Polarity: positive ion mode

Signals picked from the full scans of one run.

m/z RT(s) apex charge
631.586 953 3.1e1 -
380.206 953 6.5e1 -
638.647 953 5.0e1 -
702.674 953 3.9e1 -
603.557 953 3.8e1 -
704.696 953 3.5e1 -
383.279 953 3.5e1 -
688.674 953 3.4e1 -
546.494 953 3.1e1 -
589.541 953 2.8e1 -
600.418 953 2.2e1 -
604.573 954 7.4e1 -
737.474 954 7.1e1 1
660.630 954 5.7e1 -
652.658 954 4.8e1 -
595.585 954 4.2e1 -
413.271 954 4.2e1 -
508.478 954 3.5e1 -
532.481 954 3.3e1 -
496.474 954 3.1e1 -
647.615 954 2.5e1 -
470.460 954 2.1e1 -
587.531 954 2.0e1 -
592.579 954 7.6e1 -
568.575 954 7.2e1 -
644.599 954 5.1e1 -
607.593 954 4.8e1 -
577.551 954 4.2e1 -
539.533 954 4.1e1 -
555.567 954 2.8e1 -
714.678 954 2.7e1 -
223.991 954 2.6e1 -
337.272 954 2.1e1 -
596.603 955 5.5e1 1
628.577 955 3.6e1 -
718.710 955 2.8e1 -
482.454 955 2.5e1 -
494.473 955 2.4e1 -
678.671 955 5.4e1 -
623.629 955 3.2e1 -
665.665 955 3.1e1 -
673.639 955 3.1e1 -
698.653 955 2.9e1 -
773.511 955 2.1e1 -
598.621 956 3.1e1 -
441.310 956 8.1e1 -
688.660 956 4.6e1 -
590.559 957 7.6e1 -
618.588 957 6.9e1 -
700.670 957 2.5e1 -
658.629 957 4.4e1 1
569.578 957 3.8e1 -
526.521 957 3.7e1 -
589.550 957 3.2e1 -
537.506 957 3.2e1 -
506.467 957 2.5e1 -
728.721 957 2.4e1 -
511.501 957 2.4e1 -
215.125 957 2.0e1 -
580.571 958 8.6e1 -
622.622 958 7.5e1 -
602.565 958 5.7e1 -
579.563 958 4.7e1 -
672.636 958 4.6e1 -
651.647 958 3.4e1 -
584.608 958 3.1e1 -
555.557 958 3.0e1 -
592.573 958 9.0e1 -
609.608 958 4.5e1 -
690.669 958 4.2e1 -
512.508 958 3.7e1 -
498.494 958 3.1e1 -
570.591 958 3.0e1 1
561.506 958 2.9e1 -
572.515 958 2.7e1 -
549.514 958 2.7e1 -
666.678 959 4.8e1 -
633.403 959 4.2e1 -
674.655 959 3.9e1 -
510.501 959 3.9e1 -
692.702 959 3.8e1 -
617.410 959 8.8e1 1
566.557 959 7.7e1 -
522.495 959 5.1e1 -
591.556 959 4.5e1 -
273.167 959 3.2e1 -
649.418 959 3.0e1 -
523.499 959 2.9e1 -
615.552 959 2.5e1 -
728.691 959 2.3e1 -
665.387 960 6.1e1 -
630.589 960 5.6e1 -
686.650 960 4.9e1 -
680.700 960 3.9e1 -
663.651 960 3.5e1 -
694.703 960 2.9e1 -
140.993 960 4.1e1 -
565.541 960 3.9e1 -
284.180 960 3.6e1 -
575.521 960 3.3e1 -
670.627 960 3.1e1 -
665.661 960 2.9e1 -
243.883 960 2.5e1 -
581.582 961 4.8e1 -
548.504 961 4.6e1 -
528.551 961 2.2e1 -
492.260 961 2.2e1 -
311.926 961 9.1e1 -
275.272 961 6.6e1 -
311.716 961 5.8e1 -
579.551 961 4.2e1 -
413.265 961 3.5e1 -
656.609 961 3.3e1 -
563.529 961 3.3e1 -
542.557 961 2.9e1 -
691.678 961 2.1e1 -
606.588 962 8.7e1 -
184.985 962 5.6e1 -
624.636 962 5.4e1 -
596.613 962 5.1e1 -
521.473 962 2.7e1 -
657.603 962 2.6e1 -
615.564 962 2.3e1 -
145.952 962 2.1e1 -
901.550 963 6.4e1 1
700.662 963 3.4e1 -
656.597 963 3.3e1 -
706.712 963 2.7e1 -
648.634 963 6.0e1 -
588.540 963 5.7e1 -
623.615 963 3.8e1 -
508.477 963 3.4e1 -
618.594 964 6.4e1 -
603.556 964 4.7e1 -
441.307 964 4.6e1 -
146.980 964 4.1e1 -
338.336 964 2.8e1 -
485.343 964 2.7e1 -
660.629 964 5.6e1 -
569.580 964 4.6e1 -
567.553 964 4.3e1 -
659.613 964 3.5e1 -
383.276 964 2.5e1 -
693.694 964 2.4e1 -
471.332 964 2.4e1 -
541.558 964 2.1e1 -
578.557 965 9.0e1 -
550.528 965 6.7e1 -
510.494 965 4.5e1 -
649.635 965 3.8e1 -
556.576 965 3.2e1 1
584.608 965 2.6e1 -
598.518 965 2.5e1 -
726.678 965 2.2e1 -
158.965 965 2.2e1 -
518.468 965 2.0e1 -
582.586 965 6.5e1 1
607.596 965 5.4e1 -
593.570 965 5.2e1 -
595.594 965 4.7e1 -
631.595 965 3.8e1 -
643.593 965 3.1e1 -
716.685 965 2.6e1 -
284.291 965 2.5e1 -
182.188 965 2.4e1 -
564.546 966 8.0e1 -
576.546 966 7.6e1 -
610.620 966 5.6e1 -
605.568 966 5.0e1 -
804.537 966 3.1e1 -
594.581 966 7.7e1 -
602.551 966 5.6e1 -
692.688 966 4.7e1 -
586.528 966 3.3e1 -
494.460 966 3.1e1 -
639.648 966 3.0e1 -
555.567 966 2.9e1 -
575.529 966 2.7e1 -
528.543 966 2.5e1 -
514.527 966 2.2e1 -
715.194 966 2.0e1 -
618.593 967 7.5e1 -
650.652 967 7.1e1 -
616.573 967 5.7e1 -
628.575 967 3.6e1 -
706.688 967 3.4e1 -
226.951 967 3.2e1 -
600.406 967 2.6e1 -
618.585 967 7.9e1 -
596.609 967 6.3e1 -
600.540 967 4.5e1 -
617.414 967 3.1e1 -
561.507 967 3.0e1 -
572.509 967 2.2e1 -
139.990 968 6.1e1 -
688.664 968 4.9e1 -
607.585 968 4.5e1 -
542.559 968 3.1e1 -
721.597 968 2.4e1 -
608.606 968 8.3e1 -
582.595 968 6.4e1 -
674.647 968 5.2e1 -
520.482 968 2.6e1 -
601.535 968 2.4e1 -
509.476 968 2.2e1 -
621.432 968 2.1e1 -
638.651 969 6.3e1 -
642.596 969 4.4e1 -
182.962 969 2.6e1 -
621.418 969 2.5e1 -
525.511 969 2.5e1 -
578.563 969 8.6e1 -
562.529 969 6.4e1 -
581.570 969 4.4e1 -
686.654 969 4.3e1 -
651.655 969 4.0e1 -
617.430 969 3.0e1 -
140.994 969 2.9e1 -
558.495 969 2.8e1 -
575.526 969 2.7e1 -
544.475 969 2.6e1 -
250.176 970 5.8e1 -
593.577 970 5.4e1 -
666.667 970 5.0e1 -
672.637 970 4.5e1 -
649.644 970 3.9e1 -
549.501 970 2.8e1 -
339.344 970 2.5e1 -
482.472 970 2.4e1 -
547.483 970 2.3e1 -
254.243 970 2.3e1 -
528.552 970 2.2e1 -
532.484 970 2.0e1 -
301.285 970 6.3e1 -
664.657 970 5.7e1 -
621.615 970 4.7e1 -
688.652 970 4.1e1 -
716.693 970 3.0e1 -
240.231 970 2.9e1 -
653.671 970 2.0e1 -
624.635 971 5.9e1 -
358.307 971 5.8e1 -
595.585 971 4.7e1 -
678.677 971 4.7e1 1
633.610 971 4.5e1 -
560.515 971 4.0e1 -
671.635 971 3.1e1 -
413.258 971 2.8e1 -
572.518 971 2.5e1 -
228.193 971 2.3e1 -
927.211 971 2.3e1 -
726.670 971 2.2e1 -
618.588 971 7.9e1 -
648.636 971 6.8e1 -
631.578 971 4.7e1 -
591.548 971 4.2e1 -
617.574 972 4.8e1 -
605.574 972 4.4e1 -
603.563 972 3.9e1 -
539.526 972 3.7e1 -
397.281 972 2.3e1 -
102.128 972 2.3e1 -
554.563 972 6.8e1 -
610.617 972 5.7e1 -
562.357 972 4.6e1 2
512.510 972 4.1e1 -
686.643 972 3.9e1 -
704.692 972 3.9e1 -
656.603 972 3.5e1 -
589.550 972 3.4e1 -
586.540 972 3.2e1 -
563.527 972 3.1e1 -
693.675 972 3.1e1 -
714.668 972 2.3e1 -
528.541 972 2.2e1 -
582.588 973 8.2e1 -
636.625 973 7.1e1 -
664.668 973 5.0e1 -
633.595 973 4.7e1 -
706.700 973 3.3e1 -
229.138 973 3.2e1 -
662.654 973 6.2e1 -
522.488 973 4.5e1 -
666.682 973 4.2e1 -
615.561 973 2.7e1 -
580.575 974 8.3e1 -
554.556 974 7.7e1 -
646.618 974 6.6e1 1
540.848 974 3.2e1 -
612.536 974 2.9e1 -
542.552 974 2.8e1 -
129.985 974 2.1e1 -
533.480 974 2.1e1 -
564.541 974 8.2e1 -
652.658 974 5.3e1 -
588.549 974 4.8e1 -
549.511 974 3.3e1 -
742.688 974 2.6e1 -
552.546 975 7.4e1 -
633.149 975 6.3e1 -
649.636 975 3.8e1 -
441.301 975 3.8e1 -
937.581 975 3.6e1 -
575.521 975 2.8e1 -
608.603 975 8.8e1 -
636.633 975 7.9e1 -
588.538 975 5.4e1 -
658.611 975 4.4e1 -
522.494 975 4.1e1 -
665.662 975 3.9e1 -
645.605 975 3.7e1 -
597.609 975 3.5e1 -
520.477 975 3.0e1 -
496.477 975 3.0e1 -
603.553 975 3.0e1 -
186.149 975 2.1e1 -
1013.690 975 2.0e1 -
590.551 976 7.2e1 -
562.533 976 5.9e1 -
664.654 976 5.4e1 -
579.564 976 5.3e1 -
623.619 976 4.5e1 -
510.492 976 4.2e1 -
600.528 976 4.0e1 -
522.504 976 3.8e1 -
215.126 976 3.3e1 -
583.599 976 2.8e1 -
573.510 976 2.6e1 -
515.858 976 2.2e1 -
518.337 976 5.9e1 -
614.565 976 4.0e1 -
656.610 976 3.3e1 -
518.829 976 3.1e1 -
521.477 976 3.0e1 -
650.645 977 7.0e1 -
660.623 977 4.9e1 -
718.696 977 3.2e1 -
587.530 977 3.0e1 -
657.599 977 3.0e1 -
338.341 977 2.8e1 -
552.542 977 7.7e1 -
568.568 977 6.9e1 -
644.606 977 5.2e1 -
692.692 977 3.7e1 -
513.508 977 2.5e1 -
485.339 977 2.3e1 -
484.475 977 2.1e1 -
616.574 978 6.3e1 -
496.322 978 5.8e1 -
337.321 978 5.5e1 -
631.580 978 4.2e1 -
577.548 978 3.9e1 -
642.579 978 3.7e1 -
728.683 978 2.6e1 -
182.190 978 2.5e1 -
290.212 978 2.0e1 -
578.555 978 8.3e1 -
606.278 978 3.9e1 -
265.961 978 3.4e1 -
599.510 978 2.7e1 -
680.688 978 2.6e1 -
714.679 978 2.5e1 -
638.650 979 6.1e1 -
676.661 979 5.5e1 -
563.523 979 4.2e1 -
670.627 979 3.5e1 -
625.644 979 3.1e1 -
427.285 979 3.1e1 -
684.624 979 2.6e1 -
587.518 979 2.5e1 -
606.591 979 9.2e1 -
564.548 979 6.7e1 -
925.631 979 5.9e1 1
664.661 979 5.5e1 -
574.527 979 4.8e1 -
690.678 979 4.6e1 -
551.528 979 3.9e1 -
611.615 979 2.9e1 -
570.589 979 2.9e1 -
547.490 979 2.8e1 -
561.498 979 2.7e1 -
736.700 979 2.1e1 -
576.547 980 6.4e1 -
549.497 980 2.9e1 -
698.642 980 2.8e1 -
103.957 980 2.7e1 -
703.689 980 2.1e1 -
558.487 980 2.1e1 -
144.982 980 7.2e1 -
621.604 980 5.2e1 -
605.576 980 5.1e1 -
562.526 980 5.0e1 -
651.651 980 3.5e1 -
686.648 980 3.4e1 -
539.525 980 2.8e1 -
520.489 980 2.4e1 -
474.807 980 2.2e1 -
575.411 980 2.0e1 -
662.646 981 6.1e1 -
658.618 981 5.0e1 -
